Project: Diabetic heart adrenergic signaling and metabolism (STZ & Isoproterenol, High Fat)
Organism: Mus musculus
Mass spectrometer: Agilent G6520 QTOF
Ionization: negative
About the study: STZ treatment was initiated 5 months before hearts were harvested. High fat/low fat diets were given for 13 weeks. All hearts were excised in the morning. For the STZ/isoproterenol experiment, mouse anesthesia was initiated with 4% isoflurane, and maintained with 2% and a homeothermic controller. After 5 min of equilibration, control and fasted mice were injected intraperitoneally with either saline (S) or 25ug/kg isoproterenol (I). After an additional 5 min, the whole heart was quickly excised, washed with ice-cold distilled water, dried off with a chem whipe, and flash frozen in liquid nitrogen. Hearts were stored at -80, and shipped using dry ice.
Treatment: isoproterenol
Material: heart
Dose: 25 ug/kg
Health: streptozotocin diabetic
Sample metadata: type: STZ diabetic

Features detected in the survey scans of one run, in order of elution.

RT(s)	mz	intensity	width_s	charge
495	211.121	3.2e3	15	-
495	401.926	9.9e2	10	-
495	854.546	8.6e2	9	-
495	560.963	8.5e2	16	-
496	433.956	1.7e3	20	-
496	563.499	9.6e2	42	-
496	479.152	8.9e2	9	-
496	241.963	8.7e2	12	-
497	836.977	1.6e3	15	1
497	816.996	1.5e3	18	-
497	689.984	1.4e3	16	-
497	145.980	1.1e3	34	-
497	273.988	9.2e2	8	-
497	1086.999	8.8e2	14	-
497	961.994	8.6e2	17	-
498	180.024	3.8e3	11	-
498	558.966	2.6e3	17	1
498	940.006	2.2e3	17	1
498	408.132	1.5e3	31	1
498	206.069	1.1e3	7	-
498	830.960	8.4e2	10	-
499	410.110	2.2e3	25	-
499	184.087	1.4e3	14	-
500	814.996	4.0e3	16	1
500	598.475	3.7e3	47	-
500	536.985	3.0e3	40	-
500	236.080	1.8e3	14	-
500	797.011	8.5e2	21	-
501	1065.018	2.1e3	24	-
501	823.513	1.3e3	26	-
501	933.998	1.2e3	17	-
501	288.960	1.0e3	28	-
501	143.062	9.2e2	11	-
501	910.634	8.9e2	4	-
502	808.986	1.8e3	19	-
502	1190.036	1.4e3	13	-
503	1067.020	9.8e2	9	-
504	421.208	2.2e3	109	1
504	965.966	1.6e3	212	-
504	310.983	1.1e3	10	-
504	538.981	9.1e2	44	-
504	669.008	9.0e2	29	-
504	914.014	8.3e2	46	-
505	391.269	1.5e3	19	-
505	629.153	9.8e2	23	1
505	942.007	9.5e2	24	-
505	108.004	9.1e2	39	-
507	422.078	9.5e2	12	-
508	423.077	3.1e3	18	-
508	787.006	1.9e3	51	1
508	959.941	1.3e3	261	-
508	1024.049	1.2e3	7	-
509	202.097	4.1e3	15	-
509	912.016	1.4e3	44	1
510	192.053	1.9e3	12	-
510	204.055	1.2e3	15	-
510	937.974	9.7e2	42	-
511	341.069	3.3e3	13	1
512	807.961	1.5e3	281	-
516	1146.569	9.0e2	32	-
518	210.032	4.6e3	12	-
520	1082.577	2.9e3	54	-
520	149.018	9.6e2	14	-
520	880.060	9.3e2	38	-
521	1127.084	3.4e3	29	-
521	1025.020	1.9e3	6	-
522	130.079	1.4e3	21	-
522	936.566	1.1e3	12	1
523	1189.591	2.1e3	26	-
523	1001.885	1.4e3	12	-
524	1198.084	3.5e3	35	1
524	999.889	1.7e3	13	-
524	1073.071	1.2e3	33	-
524	136.883	9.0e2	62	-
525	503.025	3.2e3	39	-
525	1025.048	1.8e3	22	-
525	999.574	8.6e2	20	-
526	172.087	4.4e3	12	-
526	1062.081	3.7e3	28	2
526	1072.573	2.3e3	34	-
526	228.148	9.6e2	11	-
527	1124.588	4.6e3	28	1
527	1002.073	2.6e3	29	-
527	1128.082	1.8e3	33	-
527	158.073	1.5e3	14	-
527	1074.570	1.3e3	33	-
528	1189.092	2.8e3	28	-
529	376.017	3.6e3	38	-
529	628.036	1.7e3	41	-
529	252.009	1.4e3	37	-
530	1136.077	4.4e3	36	1
531	1063.081	3.5e3	27	2
531	1045.984	3.2e3	35	-
531	1136.577	2.5e3	35	2
531	1003.069	1.9e3	31	-
531	1150.062	1.2e3	41	-
532	1073.571	2.0e3	34	2
532	1127.584	1.0e3	32	-
533	524.010	2.0e3	53	-
534	1135.077	3.7e3	36	2
534	899.044	3.0e3	45	-
534	1190.066	1.3e3	24	-
534	1138.073	1.1e3	17	-
535	121.022	2.0e3	11	-
536	1147.569	1.1e3	41	-
537	900.039	2.5e3	45	-
537	1137.568	1.6e3	38	-
537	914.511	1.2e3	60	-
537	220.052	1.1e3	12	-
537	108.005	8.4e2	13	-
538	1149.067	1.6e3	39	-
539	1172.041	8.4e2	21	-
540	887.490	2.6e3	67	-
540	1083.577	2.2e3	52	1
540	148.038	9.4e2	10	-
541	913.507	1.8e3	58	-
541	1047.011	1.2e3	12	-
541	1157.062	9.9e2	11	1
541	156.056	9.2e2	7	-
541	885.512	8.7e2	36	-
542	858.493	1.9e3	61	-
542	525.006	1.4e3	55	-
543	888.493	1.4e3	63	-
543	1146.566	1.2e3	13	-
543	142.041	9.1e2	11	-
543	649.019	8.8e2	31	-
544	1046.006	2.1e3	7	-
544	397.997	1.9e3	49	-
544	797.010	1.3e3	17	-
544	750.504	1.0e3	7	-
545	168.007	3.4e3	9	-
545	173.108	2.6e3	12	-
545	726.513	8.4e2	24	-
546	857.489	4.0e3	66	-
546	134.052	2.8e3	11	-
546	558.966	1.9e3	17	-
546	872.508	1.4e3	35	-
546	1087.998	1.3e3	11	-
547	176.028	4.8e3	12	-
547	205.999	3.6e3	57	-
547	1190.032	3.5e3	12	1
547	274.985	1.1e3	10	-
548	883.504	4.0e3	66	1
549	188.081	2.2e3	12	-
549	312.998	1.7e3	9	-
549	292.971	1.7e3	14	-
549	74.019	1.2e3	19	-
549	286.089	1.1e3	7	-
549	130.078	1.1e3	6	-
549	546.991	1.0e3	14	-
549	649.434	8.4e2	30	-
550	580.948	2.1e3	12	1
550	1088.996	2.0e3	10	1
550	457.973	1.2e3	12	-
550	376.951	1.2e3	15	-
550	852.951	1.1e3	10	-
550	830.469	1.1e3	14	2
550	818.988	8.6e2	9	-
551	1108.980	3.5e3	9	1
551	158.071	1.7e3	16	-
551	433.955	1.4e3	15	-
551	727.940	1.4e3	10	-
551	145.980	1.1e3	11	-
551	443.115	8.7e2	14	-
551	214.131	8.4e2	7	-
552	163.990	4.1e3	22	-
552	1130.963	2.9e3	8	1
552	1104.558	2.0e3	15	1
552	310.982	1.7e3	14	-
552	874.933	9.3e2	7	-
553	733.019	4.3e3	10	1
553	1005.953	4.0e3	9	1
553	461.018	3.3e3	17	-
553	1152.945	2.1e3	8	-
553	286.086	1.3e3	14	-
553	1154.940	1.0e3	5	-
553	599.476	1.0e3	48	-
553	572.458	9.1e2	42	1
554	624.928	2.7e3	10	-
554	771.921	1.6e3	9	-
554	308.021	1.6e3	6	-
554	901.066	1.5e3	10	-
554	615.055	1.4e3	9	-
554	1063.909	1.2e3	5	-
554	1027.004	1.1e3	10	-
555	622.931	4.3e3	10	-
555	643.985	3.6e3	13	-
555	769.923	3.0e3	9	-
555	441.034	2.8e3	14	-
555	790.976	2.3e3	12	1
555	330.947	2.3e3	16	-
555	880.011	1.9e3	11	-
555	916.916	1.9e3	8	-
555	937.971	1.7e3	16	1
555	629.066	1.6e3	5	-
555	237.073	1.5e3	12	-
555	901.059	1.5e3	10	-
555	629.137	1.4e3	5	-
555	833.506	1.1e3	17	-
555	1009.971	9.6e2	15	-
556	328.947	4.3e3	14	-
556	754.073	3.0e3	13	-
556	132.077	2.2e3	21	-
556	598.473	2.2e3	46	-
556	129.032	2.0e3	26	-
556	703.941	1.1e3	21	-
556	680.892	1.0e3	8	-
556	1125.611	8.7e2	21	1
556	961.019	8.5e2	6	-
557	440.038	3.2e3	15	-
557	775.127	3.0e3	15	-
557	468.062	2.6e3	15	-
557	615.050	1.4e3	14	-
557	533.897	1.2e3	12	-
557	922.117	1.2e3	15	-
557	636.109	1.2e3	8	-
557	850.931	8.3e2	7	-
558	812.031	2.4e3	11	1
558	554.949	2.1e3	19	-
558	308.018	1.4e3	12	-
558	701.942	1.2e3	13	-
558	277.203	1.2e3	44	-
558	455.007	9.5e2	15	-
558	848.935	8.7e2	11	-
558	756.070	8.5e2	23	-
559	665.039	4.0e3	17	1
559	176.033	1.3e3	12	-
559	869.988	1.3e3	14	-
559	1001.126	1.2e3	15	1
559	498.006	1.2e3	15	-
559	535.893	1.1e3	15	-
559	943.174	1.1e3	15	-
559	289.036	8.7e2	7	-
559	1066.018	8.2e2	18	-
560	489.114	2.4e3	15	-
560	833.085	2.3e3	15	-
560	144.056	1.5e3	15	-
560	687.086	1.1e3	16	-
560	386.904	1.1e3	21	-
560	871.988	9.9e2	20	-
560	776.525	8.9e2	28	-
560	476.054	8.7e2	9	-
561	650.120	2.4e3	17	-
561	556.947	1.6e3	21	-
561	864.543	1.5e3	68	-
561	379.025	1.3e3	23	-
561	893.040	1.3e3	20	-
561	835.084	1.2e3	18	-
561	284.253	1.2e3	27	-
561	526.018	1.1e3	13	-
561	694.070	1.1e3	17	-
561	256.078	9.9e2	21	-
561	630.136	9.4e2	9	-
561	1038.032	9.1e2	11	-
562	520.044	3.7e3	19	-
562	175.075	2.3e3	11	-
562	796.183	2.2e3	14	-
562	688.090	2.1e3	17	-
562	519.056	2.0e3	6	-
562	722.997	1.9e3	14	-
562	724.993	1.6e3	21	-
562	309.053	1.3e3	25	-
562	872.528	1.1e3	13	-
563	649.193	3.9e3	14	-
563	482.139	3.7e3	17	1
563	547.080	2.1e3	20	-
563	540.100	1.8e3	19	-
563	150.008	1.8e3	22	-
563	657.161	1.0e3	17	-
563	818.165	1.0e3	14	-
563	715.123	1.0e3	17	-
563	532.150	9.7e2	8	-
563	1022.189	8.4e2	8	-
564	686.093	4.7e3	16	-
564	707.147	2.9e3	14	-
564	232.034	2.5e3	22	-
564	510.170	2.0e3	14	-
564	400.081	1.9e3	19	-
564	329.071	1.8e3	21	-
564	462.088	1.7e3	19	-
564	709.141	1.3e3	13	-
564	568.128	1.2e3	14	-
564	234.031	1.1e3	7	-
564	600.472	1.0e3	28	-
564	67.025	9.2e2	31	-
564	964.223	8.7e2	11	-
564	797.503	8.6e2	55	1
564	146.163	8.5e2	28	-
564	876.131	8.4e2	13	-
565	576.004	3.5e3	18	1
565	407.957	3.3e3	23	-
565	854.138	2.3e3	15	-
565	744.050	2.3e3	16	-
565	364.105	1.8e3	19	-
565	746.046	1.7e3	16	-
565	891.042	1.2e3	15	-
565	817.237	1.2e3	13	-
565	914.092	9.8e2	13	-
565	1015.522	9.6e2	34	1
565	856.135	9.4e2	13	-
566	525.106	3.3e3	17	1
566	597.057	2.7e3	17	-
566	409.955	2.1e3	23	-
566	343.114	1.3e3	12	-
566	912.096	1.2e3	15	-
566	855.131	9.9e2	10	-
566	1036.578	8.6e2	20	-
566	126.986	8.3e2	10	-
567	429.011	4.1e3	17	1
567	541.098	3.1e3	16	-
567	372.055	2.4e3	20	-
567	671.170	2.0e3	18	-
567	196.059	2.0e3	11	-
567	504.118	1.7e3	19	-
567	172.051	1.6e3	13	-
567	915.523	1.5e3	30	-
567	708.074	1.5e3	15	-
567	729.126	1.5e3	15	-
567	563.080	1.4e3	14	-
567	693.153	1.1e3	14	-
567	465.914	1.0e3	22	-
567	483.071	1.0e3	9	-
567	227.185	1.0e3	13	-
567	1159.956	9.1e2	20	-
568	397.052	3.2e3	19	-
568	650.186	1.8e3	11	-
568	765.105	1.6e3	16	-
568	519.066	1.4e3	6	-
568	635.957	1.1e3	19	-
568	542.027	1.1e3	26	-
568	657.011	1.0e3	16	-
568	875.194	1.0e3	10	-
568	802.006	9.1e2	17	-
568	120.031	8.8e2	25	-
569	561.081	3.2e3	17	-
569	599.054	2.1e3	16	-
569	504.052	2.0e3	25	-
569	260.965	1.7e3	22	-
569	153.007	1.4e3	18	-
569	183.005	1.2e3	31	-
569	633.959	1.2e3	17	-
569	767.097	1.1e3	15	-
569	655.012	1.0e3	13	-
569	668.548	1.0e3	83	-
569	621.037	9.3e2	16	-
569	149.024	8.6e2	24	-
570	590.225	2.4e3	16	-
570	488.964	1.4e3	19	-
570	263.014	1.4e3	16	-
570	289.032	1.4e3	17	-
570	262.963	1.2e3	6	-
570	544.040	1.1e3	17	-
570	758.266	1.1e3	10	-
570	804.002	9.2e2	18	-
570	605.038	9.1e2	10	-
570	765.506	8.8e2	17	-
571	540.028	2.2e3	23	-
571	373.979	1.4e3	29	-
571	486.967	1.2e3	18	-
571	327.217	1.2e3	63	-
571	930.526	1.1e3	27	-
571	619.037	1.1e3	17	-
571	374.047	1.1e3	9	-
571	467.910	1.0e3	27	-
571	282.238	9.2e2	39	-
572	354.015	1.9e3	34	-
572	562.007	1.3e3	21	-
573	415.017	3.1e3	19	-
573	450.992	2.1e3	17	-
573	583.062	1.4e3	18	-
573	336.005	1.0e3	31	-
573	503.012	1.0e3	19	-
573	597.983	9.4e2	14	-
573	929.523	8.5e2	17	-
574	226.988	3.3e3	23	-
574	455.007	1.9e3	13	-
574	282.947	1.8e3	15	-
574	411.970	1.6e3	24	-
574	429.938	1.4e3	15	-
574	289.028	1.4e3	8	-
574	280.221	1.3e3	16	-
574	452.991	1.2e3	17	-
574	306.983	1.0e3	31	-
575	264.982	3.9e3	20	-
575	371.981	2.6e3	32	-
575	463.022	2.0e3	18	-
575	138.047	1.7e3	20	-
575	180.998	1.5e3	22	-
575	417.015	1.3e3	17	-
575	332.949	1.3e3	22	-
575	188.061	9.6e2	15	-
575	123.024	9.0e2	4	-
576	312.985	4.2e3	20	-
576	266.980	1.7e3	15	-
576	477.940	1.5e3	28	-
576	472.973	1.1e3	16	-
576	322.937	1.1e3	18	-
576	284.254	1.1e3	24	-
576	560.968	1.1e3	14	-
577	330.951	4.4e3	25	-
